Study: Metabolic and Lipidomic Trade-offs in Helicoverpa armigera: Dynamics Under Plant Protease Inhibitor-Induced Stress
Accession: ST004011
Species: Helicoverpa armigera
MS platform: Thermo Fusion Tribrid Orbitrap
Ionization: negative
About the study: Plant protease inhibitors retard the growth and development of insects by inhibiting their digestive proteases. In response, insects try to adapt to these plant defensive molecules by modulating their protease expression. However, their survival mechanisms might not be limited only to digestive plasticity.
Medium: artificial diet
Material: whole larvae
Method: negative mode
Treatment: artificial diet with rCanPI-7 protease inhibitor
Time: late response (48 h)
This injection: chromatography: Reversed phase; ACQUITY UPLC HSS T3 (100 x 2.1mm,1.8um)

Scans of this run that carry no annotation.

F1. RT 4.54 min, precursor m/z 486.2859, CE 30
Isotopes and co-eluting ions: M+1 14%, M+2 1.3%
80.945=7
104.082=9
108.842=8
190.787=7
273.915=10
277.752=7
285.320=7
486.286=999

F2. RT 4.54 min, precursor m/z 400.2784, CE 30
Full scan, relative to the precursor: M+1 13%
94.237=344
165.279=320
173.485=999
247.564=316
280.915=370

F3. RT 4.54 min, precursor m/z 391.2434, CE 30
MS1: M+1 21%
102.956=211
112.985=196
116.045=124
116.867=132
179.153=123
186.929=584
186.939=999
188.085=158
208.162=138
225.874=140
254.927=354
310.133=126
326.086=140

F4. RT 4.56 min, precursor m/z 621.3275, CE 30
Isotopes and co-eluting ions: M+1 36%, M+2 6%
78.959=552
112.985=154
136.869=133
151.040=530
208.851=144
285.983=137
293.921=140
297.110=134
323.100=122
357.089=999
406.874=147
414.687=127
449.878=189
485.284=171
521.506=154
572.812=139
621.334=655

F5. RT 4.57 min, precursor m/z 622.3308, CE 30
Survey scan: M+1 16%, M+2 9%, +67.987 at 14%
78.959=332
144.120=351
151.040=360
202.826=357
212.264=324
218.790=362
223.821=337
357.090=777
407.688=399
481.016=407
485.282=999
486.288=420
562.132=338
564.118=352

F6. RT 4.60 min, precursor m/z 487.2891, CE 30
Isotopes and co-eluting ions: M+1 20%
120.990=39
142.142=37
282.855=65
310.090=43
331.109=39
350.844=113
406.441=40
469.339=54
487.289=999

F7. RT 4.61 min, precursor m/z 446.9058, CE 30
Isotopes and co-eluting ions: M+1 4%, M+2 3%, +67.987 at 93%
174.956=999
242.943=72

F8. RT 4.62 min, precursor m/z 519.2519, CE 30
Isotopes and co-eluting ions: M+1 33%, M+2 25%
105.170=194
137.593=193
173.484=999
173.494=410
234.604=211
312.975=200
341.455=176
366.058=201
459.528=187

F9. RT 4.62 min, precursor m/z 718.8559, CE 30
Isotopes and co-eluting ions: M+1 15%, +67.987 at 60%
116.986=91
174.956=474
242.944=999
310.930=220
405.684=92
445.366=110
452.931=93
453.682=97
565.903=105
594.243=88

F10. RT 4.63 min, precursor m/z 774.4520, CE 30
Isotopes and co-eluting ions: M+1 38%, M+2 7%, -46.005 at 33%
78.910=280
143.113=286
148.818=684
148.824=682
148.829=914
148.836=999
148.842=841
148.848=582
148.853=360
251.287=330
277.181=480
493.972=334
608.401=461
710.437=545
732.483=365

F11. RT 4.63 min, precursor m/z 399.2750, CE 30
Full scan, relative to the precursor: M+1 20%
78.959=552
136.146=571
148.918=999
374.134=611
393.911=620

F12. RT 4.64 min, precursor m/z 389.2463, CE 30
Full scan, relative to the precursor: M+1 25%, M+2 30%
112.054=878
123.167=999
135.171=843
265.264=849

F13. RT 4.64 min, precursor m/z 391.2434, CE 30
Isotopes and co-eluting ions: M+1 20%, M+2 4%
80.064=166
102.956=591
148.011=189
186.929=872
186.939=999
232.055=184
254.927=506
258.096=173
367.817=184

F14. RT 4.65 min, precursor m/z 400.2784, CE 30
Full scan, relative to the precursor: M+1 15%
89.898=938
124.100=894
150.874=876
173.083=999
204.960=924
206.831=753
222.898=879

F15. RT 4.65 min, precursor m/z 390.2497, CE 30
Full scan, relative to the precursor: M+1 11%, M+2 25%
93.957=822
190.060=917
224.821=999
313.268=997

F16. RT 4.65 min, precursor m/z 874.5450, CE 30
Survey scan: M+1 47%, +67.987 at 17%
150.843=133
212.183=133
254.839=156
293.213=856
295.228=999
406.874=184
458.513=152

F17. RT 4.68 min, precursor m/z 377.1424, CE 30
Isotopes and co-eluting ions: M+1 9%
84.938=193
88.094=135
99.925=420
100.933=399
104.954=661
112.985=186
116.928=999
150.821=134
244.165=131
277.703=160
315.142=150
377.141=188

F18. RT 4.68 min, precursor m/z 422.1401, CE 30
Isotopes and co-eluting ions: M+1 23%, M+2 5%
99.926=705
100.933=999
102.052=60
108.884=63
116.928=307
118.123=70
148.811=112
148.817=133
148.823=139
148.829=167
148.836=265
148.841=134
148.847=120
148.853=124
162.981=58
224.020=75
329.376=67
341.120=97
377.143=217

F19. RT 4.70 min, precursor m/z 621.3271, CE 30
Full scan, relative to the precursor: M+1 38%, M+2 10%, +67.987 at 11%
75.100=61
78.959=138
115.960=76
146.889=65
151.040=999
201.799=69
357.089=425
485.284=112
537.267=71
552.395=65
621.334=209

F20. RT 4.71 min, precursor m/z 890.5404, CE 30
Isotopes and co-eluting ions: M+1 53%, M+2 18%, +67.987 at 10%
122.097=161
148.808=178
148.815=383
148.822=468
148.830=709
148.838=602
148.845=463
148.852=306
148.859=221
190.080=177
215.199=154
241.822=183
259.176=159
293.212=999
360.693=173
434.786=163
436.021=180
624.956=167

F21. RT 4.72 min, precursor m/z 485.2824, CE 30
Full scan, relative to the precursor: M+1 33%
485.283=999

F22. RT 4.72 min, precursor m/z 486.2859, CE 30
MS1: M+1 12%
122.124=8
129.975=12
257.759=8
334.850=8
486.286=999

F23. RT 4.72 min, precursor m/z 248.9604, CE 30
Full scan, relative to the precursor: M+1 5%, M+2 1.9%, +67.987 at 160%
112.985=999
173.489=103

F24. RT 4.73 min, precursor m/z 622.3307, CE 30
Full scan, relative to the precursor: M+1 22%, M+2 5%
78.959=173
151.040=999
152.043=409
166.856=145
199.180=129
220.849=130
303.840=148
357.087=145
485.284=586

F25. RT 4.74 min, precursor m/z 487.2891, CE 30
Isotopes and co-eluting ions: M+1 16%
122.102=46
139.012=49
180.812=46
282.856=56
350.844=166
387.691=47
487.289=999

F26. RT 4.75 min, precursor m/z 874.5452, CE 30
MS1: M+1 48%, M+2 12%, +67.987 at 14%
168.043=128
277.217=198
279.234=148
293.212=919
295.228=999
419.754=135
464.340=130
494.827=125
753.783=146
828.740=146
856.472=145
868.536=134

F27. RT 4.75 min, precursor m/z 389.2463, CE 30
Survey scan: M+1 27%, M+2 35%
84.530=274
122.558=215
132.445=212
173.483=492
173.492=999
192.796=230
271.784=249

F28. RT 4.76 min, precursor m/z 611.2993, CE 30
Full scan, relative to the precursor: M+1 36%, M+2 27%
103.981=297
200.083=358
214.910=287
302.082=342
344.897=412
395.962=325
428.365=350
450.728=361
452.776=299
485.283=999
547.143=343
585.547=431

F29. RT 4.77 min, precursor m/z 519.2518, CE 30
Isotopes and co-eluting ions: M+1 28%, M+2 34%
78.900=869
174.957=999
185.167=853
240.218=918
256.913=877
284.839=869

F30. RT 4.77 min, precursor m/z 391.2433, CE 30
102.957=353
131.964=205
140.983=209
148.830=975
186.939=999
254.927=435
